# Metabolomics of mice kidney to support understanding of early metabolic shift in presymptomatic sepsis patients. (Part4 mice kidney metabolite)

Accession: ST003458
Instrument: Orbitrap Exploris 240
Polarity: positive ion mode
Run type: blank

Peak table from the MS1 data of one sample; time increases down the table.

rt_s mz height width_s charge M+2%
846 551.345 5.7e4 11 - -
846 93.070 5.3e4 8 - -
846 381.261 6.0e4 4 - -
846 197.117 6.0e4 3 - -
846 507.793 5.9e4 5 - -
847 518.369 1.3e5 9 - -
847 193.970 6.1e4 16 - -
847 653.407 5.7e4 13 - -
847 481.891 5.5e4 11 - -
848 129.055 9.5e4 62 - -
848 246.863 7.6e4 63 - -
848 481.817 7.4e4 29 - -
848 150.112 7.2e4 47 - -
848 521.773 6.5e4 6 - -
848 489.315 6.4e4 10 - -
848 364.342 1.5e5 9 - -
848 215.126 6.6e4 38 - -
848 549.456 5.4e4 5 - -
848 221.153 5.2e4 7 - -
849 347.316 1.3e5 9 - -
849 288.290 7.2e4 7 - -
849 103.075 5.7e4 3 - -
849 556.442 5.2e4 4 - -
849 73.969 5.1e4 7 - -
850 297.279 1.6e5 9 - -
850 380.337 7.0e4 9 - -
850 225.185 6.6e4 19 - -
850 402.358 6.3e4 12 - -
850 215.164 4.8e4 10 - -
850 103.050 7.1e4 26 - -
850 609.881 6.9e4 20 - -
850 245.051 6.6e4 5 - -
850 114.055 6.0e4 9 - -
851 369.384 7.7e4 40 - -
851 187.133 6.9e4 4 - -
851 595.372 6.7e4 8 - -
851 218.212 5.6e4 7 - -
851 154.123 6.5e4 14 - -
851 332.291 6.5e4 11 - -
851 571.429 6.4e4 7 - -
851 350.327 5.9e4 7 - -
851 144.102 5.5e4 7 - -
852 716.440 1.1e5 6 - -
852 601.374 7.5e4 8 - -
852 524.416 6.9e4 8 - -
852 684.203 5.8e4 19 - -
852 439.380 5.5e4 8 - -
853 848.517 7.7e4 12 - -
853 343.296 7.4e4 23 - -
853 420.405 7.3e4 13 - -
853 233.175 7.0e4 9 - -
853 467.302 6.5e4 13 - -
853 177.956 6.2e4 16 - -
853 315.253 6.1e4 4 - -
853 281.173 6.0e4 7 - -
853 75.100 5.9e4 9 - -
853 267.158 4.6e4 3 - -
853 554.410 9.5e4 55 - -
853 614.484 6.2e4 12 - -
853 256.300 5.9e4 6 - -
853 448.350 5.8e4 12 - -
853 422.311 5.6e4 3 - -
853 142.123 5.5e4 8 - -
854 650.307 9.6e4 41 - -
854 185.154 7.6e4 20 - -
854 197.117 7.0e4 16 - -
854 158.964 6.5e4 5 - -
855 279.232 8.7e4 84 - -
855 521.829 7.5e4 22 - -
855 127.112 7.1e4 5 - -
855 153.127 6.6e4 10 - -
855 184.133 6.0e4 15 - -
855 241.143 5.5e4 10 - -
855 511.327 5.2e4 9 - -
855 557.850 5.7e4 11 - -
855 447.283 5.0e4 5 - -
856 257.248 7.0e4 36 - -
856 528.768 5.6e4 14 - -
856 244.227 5.4e4 6 - -
857 477.301 8.9e4 36 - -
857 491.309 8.8e4 63 - -
857 113.096 7.9e4 59 - -
857 637.468 7.0e4 10 - -
857 294.866 6.6e4 19 - -
857 380.301 6.4e4 9 - -
857 177.112 6.1e4 7 - -
857 187.096 5.7e4 7 - -
857 472.781 5.7e4 4 - -
857 335.279 5.4e4 5 - -
857 716.438 8.0e4 6 - -
857 564.359 7.6e4 21 - -
857 787.604 6.8e4 11 - -
857 267.268 6.2e4 7 - -
859 601.374 9.0e4 29 - -
859 183.138 8.3e4 49 - -
859 245.051 8.0e4 6 - -
859 163.075 7.9e4 14 - -
859 175.036 6.3e4 21 - -
859 193.159 5.4e4 6 - -
859 197.154 7.8e4 47 - -
